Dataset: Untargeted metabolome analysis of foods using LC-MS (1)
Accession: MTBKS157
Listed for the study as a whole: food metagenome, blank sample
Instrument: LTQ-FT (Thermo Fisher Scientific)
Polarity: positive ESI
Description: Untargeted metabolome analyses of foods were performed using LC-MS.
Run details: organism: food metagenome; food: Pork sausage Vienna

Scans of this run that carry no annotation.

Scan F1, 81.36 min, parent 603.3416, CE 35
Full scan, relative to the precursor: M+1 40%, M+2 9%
x <- c(302.206, 303.206, 284.285, 586.315, 585.223, 231.121, 369.176)
intensity <- c(100, 14, 2, 2, 2, 1, 1)

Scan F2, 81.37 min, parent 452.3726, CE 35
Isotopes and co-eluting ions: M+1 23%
x <- c(273.326, 291.308, 189.205, 311.312, 175.079, 161.174, 177.168, 149.109, 309.070, 217.155, 193.162, 165.155, 269.078, 133.081, 207.134, 297.238, 203.131, 209.219, 147.061, 255.090, 191.157, 337.129, 163.162, 195.136, 197.148, 231.142, 314.761, 157.014, 283.218, 295.121, 281.181, 240.837, 361.861, 434.319, 323.366, 386.822)
intensity <- c(100, 58, 44, 33, 33, 31, 30, 29, 27, 27, 26, 25, 24, 23, 23, 23, 19, 18, 18, 16, 16, 15, 15, 15, 14, 14, 14, 14, 13, 12, 12, 12, 12, 11, 11, 11)

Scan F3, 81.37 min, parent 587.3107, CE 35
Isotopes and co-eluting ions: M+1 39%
x <- c(286.175, 502.212, 569.505, 568.763, 201.090, 420.388, 335.190, 284.029, 439.514, 302.237, 374.342, 577.708, 474.256, 498.505, 571.565, 553.057)
intensity <- c(100, 79, 10, 8, 8, 7, 5, 4, 3, 3, 2, 2, 1, 1, 1, 1)

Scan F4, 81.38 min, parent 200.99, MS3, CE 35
x <- c(170.944, 142.972, 173.013, 159.002, 115.012, 117.151, 144.823, 127.238)
intensity <- c(100, 80, 68, 24, 16, 2, 1, 1)

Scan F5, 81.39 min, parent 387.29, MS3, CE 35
x <- c(171.159, 145.073, 159.109, 213.073, 133.028, 173.106, 147.110, 131.069, 199.153, 168.975, 161.128, 129.029, 119.102, 183.149, 142.995, 116.925, 185.013, 201.003, 157.054, 187.145, 225.229, 197.147, 135.040, 162.881, 120.895, 215.272, 295.306, 122.969, 203.137, 191.158, 114.980, 229.275, 175.136, 155.191, 313.296, 211.182)
intensity <- c(100, 85, 81, 76, 72, 69, 67, 65, 64, 58, 56, 54, 52, 51, 50, 46, 42, 39, 39, 38, 33, 33, 33, 33, 30, 29, 28, 27, 26, 24, 21, 20, 20, 19, 18, 18)

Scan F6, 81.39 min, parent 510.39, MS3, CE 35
x <- c(467.284, 313.468, 422.904, 501.331, 356.402, 384.984, 495.063, 173.153, 286.457, 492.106, 213.114, 264.394, 371.245, 285.346, 183.324, 177.047, 187.222, 295.242, 238.931, 216.922, 430.433)
intensity <- c(100, 77, 43, 26, 26, 22, 21, 17, 17, 15, 10, 10, 10, 7, 7, 6, 6, 6, 5, 4, 3)

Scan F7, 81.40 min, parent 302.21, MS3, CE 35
x <- c(231.086, 135.022, 213.125, 180.028, 187.118, 201.168, 272.320, 191.107, 188.999, 126.071, 183.321, 140.313, 153.957, 284.423)
intensity <- c(100, 45, 44, 21, 13, 11, 4, 2, 2, 2, 1, 1, 1, 1)

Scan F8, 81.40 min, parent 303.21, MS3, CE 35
x <- c(231.968, 231.035, 135.089, 214.048, 135.957, 188.286, 184.088, 187.206, 180.231, 203.906, 189.066, 202.374, 213.152, 181.119)
intensity <- c(100, 73, 67, 30, 24, 13, 12, 11, 11, 8, 7, 6, 6, 4)

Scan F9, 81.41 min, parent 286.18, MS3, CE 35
x <- c(201.096, 135.104)
intensity <- c(100, 2)

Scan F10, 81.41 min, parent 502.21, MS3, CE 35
x <- c(335.163, 417.145, 484.224, 399.300, 200.935, 334.034, 343.328, 199.127, 377.563, 458.252)
intensity <- c(100, 13, 5, 5, 3, 2, 1, 1, 1, 1)

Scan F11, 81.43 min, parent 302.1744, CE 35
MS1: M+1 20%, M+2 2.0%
x <- c(231.031, 213.057, 134.898, 180.083, 272.229, 201.103, 187.092, 189.062, 215.223, 183.105, 110.052, 149.028, 153.825, 204.143, 185.084)
intensity <- c(100, 35, 23, 22, 6, 4, 4, 2, 2, 2, 2, 2, 2, 1, 1)

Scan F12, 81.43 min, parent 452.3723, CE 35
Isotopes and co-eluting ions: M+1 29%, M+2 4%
x <- c(273.168, 291.140, 255.214, 193.174, 144.119, 163.072, 203.217, 249.277, 309.067, 195.167, 241.264, 297.225, 178.992, 181.120, 152.987, 156.811, 147.171, 133.127, 283.206, 167.054, 177.166, 217.230, 235.161, 231.125, 269.064, 337.401, 149.038, 281.171, 191.239, 267.058, 224.135, 311.147, 225.148, 189.139, 266.249, 138.954)
intensity <- c(100, 97, 46, 35, 32, 31, 31, 30, 29, 29, 28, 26, 26, 25, 24, 21, 20, 20, 20, 19, 19, 19, 18, 18, 17, 16, 16, 15, 14, 13, 13, 12, 12, 11, 11, 10)

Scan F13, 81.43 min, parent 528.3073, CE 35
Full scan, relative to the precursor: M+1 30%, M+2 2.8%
x <- c(387.394, 510.292)
intensity <- c(100, 7)

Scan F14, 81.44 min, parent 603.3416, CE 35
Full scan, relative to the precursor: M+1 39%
x <- c(302.208, 303.217, 585.164, 231.164, 213.070)
intensity <- c(100, 18, 2, 1, 1)

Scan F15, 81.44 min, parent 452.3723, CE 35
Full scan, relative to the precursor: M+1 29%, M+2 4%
x <- c(291.361, 189.000, 203.204, 241.136, 269.188, 217.166, 161.151, 175.154, 207.141, 297.217, 311.260, 193.175, 165.152, 149.053, 253.229, 177.132, 191.218, 435.196, 213.153, 167.129, 295.174, 195.051, 179.149, 181.137, 323.279, 267.082, 209.237, 225.186, 255.182, 221.154, 292.275, 204.230, 417.430, 153.120, 249.278, 190.190)
intensity <- c(100, 59, 43, 40, 39, 39, 33, 33, 31, 29, 29, 29, 29, 25, 25, 23, 22, 21, 20, 20, 20, 18, 18, 18, 16, 15, 14, 14, 14, 14, 14, 13, 13, 13, 12, 12)

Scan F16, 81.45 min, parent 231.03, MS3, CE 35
x <- c(213.066, 187.067, 182.956, 203.168, 201.090, 149.141, 174.959, 106.788, 172.949)
intensity <- c(100, 10, 7, 6, 5, 1, 1, 1, 1)

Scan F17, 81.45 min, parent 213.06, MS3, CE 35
x <- c(183.127, 155.048, 185.031, 143.328, 134.988)
intensity <- c(100, 31, 20, 1, 1)

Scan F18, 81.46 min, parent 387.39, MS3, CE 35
x <- c(131.034, 143.093, 213.277, 189.222, 173.080, 128.861, 101.630, 168.815, 253.259, 235.194, 147.028, 136.947, 165.221, 133.174, 187.301, 179.162, 217.194, 231.265, 209.229, 154.799, 117.052, 157.196, 313.485, 171.316, 193.100, 145.376, 184.970, 123.268, 191.234, 174.727, 141.006, 203.174, 166.130, 215.204, 229.161)
intensity <- c(100, 83, 61, 60, 51, 44, 37, 34, 32, 32, 32, 30, 29, 29, 28, 25, 24, 23, 22, 21, 20, 18, 18, 18, 17, 16, 15, 13, 12, 10, 9, 9, 9, 7, 6)

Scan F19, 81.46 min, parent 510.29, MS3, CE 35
x <- c(467.431, 203.159, 423.517, 285.196, 295.383, 356.635, 274.861)
intensity <- c(100, 35, 26, 22, 13, 12, 7)

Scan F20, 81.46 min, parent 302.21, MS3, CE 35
x <- c(231.089, 213.123, 180.168, 134.965, 200.971, 189.066, 272.059, 260.322, 186.939, 284.275, 154.139, 149.111, 232.987)
intensity <- c(100, 35, 27, 23, 7, 6, 5, 3, 3, 2, 2, 2, 1)

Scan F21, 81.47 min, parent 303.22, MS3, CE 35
x <- c(232.312, 203.404, 110.299, 228.083, 134.952)
intensity <- c(100, 38, 23, 20, 19)

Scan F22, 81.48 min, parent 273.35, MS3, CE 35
x <- c(147.172, 109.165, 137.056, 189.218, 175.390, 217.393, 161.162, 82.599, 203.446)
intensity <- c(100, 81, 46, 43, 32, 26, 25, 23, 19)

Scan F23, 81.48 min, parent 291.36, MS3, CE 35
x <- c(273.253, 163.145, 177.157, 108.977, 151.217)
intensity <- c(100, 71, 27, 19, 11)

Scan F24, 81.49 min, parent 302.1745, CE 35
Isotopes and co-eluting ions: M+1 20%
x <- c(231.040, 213.172, 135.007, 180.065, 201.086, 187.087, 272.102, 189.066, 109.867, 154.112, 183.050, 233.066, 254.285, 215.150)
intensity <- c(100, 42, 25, 21, 8, 6, 5, 5, 2, 2, 2, 1, 1, 1)

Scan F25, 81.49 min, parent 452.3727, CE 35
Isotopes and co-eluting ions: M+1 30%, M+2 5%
x <- c(273.289, 291.337, 161.076, 175.148, 203.189, 217.204, 269.223, 193.047, 189.233, 283.233, 255.211, 207.109, 221.196, 311.068, 156.914, 191.138, 295.277, 297.292, 241.150, 147.066, 309.346, 407.482, 327.209, 177.174, 135.075, 195.215, 253.258, 163.073, 213.012, 414.488, 211.197, 139.120, 410.177, 182.922, 142.955, 393.284)
intensity <- c(100, 81, 43, 42, 42, 31, 30, 29, 25, 23, 23, 23, 22, 21, 21, 18, 18, 18, 17, 16, 13, 11, 11, 10, 9, 9, 9, 8, 8, 8, 8, 7, 7, 7, 7, 6)

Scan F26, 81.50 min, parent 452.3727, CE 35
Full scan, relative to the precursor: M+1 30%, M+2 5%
x <- c(291.244, 283.052, 189.172, 161.132, 269.133, 177.079, 191.125, 156.985, 217.209, 297.193, 203.194, 309.341, 179.083, 147.086, 281.184, 255.076, 209.172, 295.221, 235.231, 193.126, 393.391, 221.182, 165.060, 435.317, 311.340, 207.079, 227.091, 163.067, 274.245, 149.183, 166.962, 178.203, 151.149, 198.998, 195.180, 241.213)
intensity <- c(100, 53, 42, 41, 37, 33, 32, 31, 31, 30, 29, 28, 27, 27, 26, 25, 24, 24, 20, 20, 20, 18, 17, 17, 17, 17, 17, 14, 14, 13, 13, 13, 12, 12, 12, 11)

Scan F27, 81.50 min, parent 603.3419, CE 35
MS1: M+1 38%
x <- c(302.196, 303.293, 585.032, 231.164, 586.123, 213.003, 451.783, 284.945)
intensity <- c(100, 28, 2, 2, 2, 1, 1, 1)

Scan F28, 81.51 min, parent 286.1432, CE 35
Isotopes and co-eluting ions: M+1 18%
x <- c(201.042, 202.034, 135.025, 136.023)
intensity <- c(100, 55, 4, 1)

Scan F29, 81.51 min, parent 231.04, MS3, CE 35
x <- c(213.039, 200.958, 203.064, 187.142, 183.145, 175.085, 151.214)
intensity <- c(100, 8, 8, 8, 6, 1, 1)

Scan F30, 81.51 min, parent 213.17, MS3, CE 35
x <- c(183.037, 155.083, 185.122, 134.723, 164.944, 157.093, 181.538, 153.068)
intensity <- c(100, 37, 18, 6, 2, 2, 2, 2)

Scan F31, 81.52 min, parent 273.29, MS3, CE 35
x <- c(147.025, 202.635, 120.604)
intensity <- c(100, 61, 35)

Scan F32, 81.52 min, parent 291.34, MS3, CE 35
x <- c(273.309, 121.222)
intensity <- c(100, 24)

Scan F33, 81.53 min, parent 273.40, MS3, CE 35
x <- c(176.979, 189.188, 175.157, 161.309, 191.149, 217.254, 107.010, 205.224, 146.988, 245.249, 132.943, 241.154, 104.788)
intensity <- c(100, 83, 69, 67, 56, 42, 40, 38, 33, 32, 28, 27, 22)

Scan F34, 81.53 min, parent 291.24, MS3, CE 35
x <- c(235.401, 221.243, 137.013, 106.859, 273.359, 189.168)
intensity <- c(100, 73, 36, 36, 31, 17)

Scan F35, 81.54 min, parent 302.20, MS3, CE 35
x <- c(231.143, 213.108, 134.929, 180.128, 215.275, 159.087, 189.144, 187.406, 201.184, 272.212, 172.996, 148.937, 182.864)
intensity <- c(100, 22, 18, 11, 5, 4, 4, 3, 3, 3, 2, 2, 2)

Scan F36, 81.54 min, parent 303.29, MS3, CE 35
x <- c(232.182, 214.072, 180.959, 134.986, 231.243, 136.054, 261.305, 213.149, 97.989, 202.208, 218.385, 273.266, 180.308)
intensity <- c(100, 33, 28, 27, 24, 20, 20, 15, 15, 13, 11, 5, 3)

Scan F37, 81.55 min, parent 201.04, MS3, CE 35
x <- c(171.035, 143.037, 172.982, 114.903, 158.930, 145.161)
intensity <- c(100, 48, 41, 13, 12, 1)

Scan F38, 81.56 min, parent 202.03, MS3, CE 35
x <- c(172.023, 174.071, 144.063, 160.007, 143.125, 171.128, 115.998, 115.080, 117.814, 158.909, 173.080, 127.941, 184.881)
intensity <- c(100, 77, 77, 18, 17, 13, 7, 7, 6, 3, 2, 2, 1)

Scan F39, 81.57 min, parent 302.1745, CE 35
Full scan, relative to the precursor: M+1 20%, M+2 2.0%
x <- c(231.110, 213.060, 134.986, 180.154, 201.101, 272.317, 187.141, 109.986, 149.095, 215.085, 183.112, 189.010, 154.142, 254.290, 98.109)
intensity <- c(100, 42, 30, 21, 9, 6, 5, 3, 2, 2, 2, 2, 2, 1, 1)

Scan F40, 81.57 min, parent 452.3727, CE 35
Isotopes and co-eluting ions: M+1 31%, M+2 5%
x <- c(273.285, 291.321, 189.176, 217.136, 207.201, 241.038, 147.092, 323.383, 311.158, 255.012, 218.111, 191.154, 309.354, 193.150, 137.089, 195.115, 157.161, 165.112, 133.013, 295.102, 282.223, 151.121, 181.077, 135.153, 283.113, 221.190, 175.211, 204.247, 231.225, 235.238, 270.258, 177.089, 225.260, 253.166, 429.717, 169.061)
intensity <- c(100, 96, 82, 53, 43, 42, 38, 38, 36, 32, 31, 29, 28, 27, 27, 26, 23, 22, 22, 22, 22, 21, 21, 20, 20, 19, 17, 17, 16, 15, 13, 13, 13, 12, 12, 12)
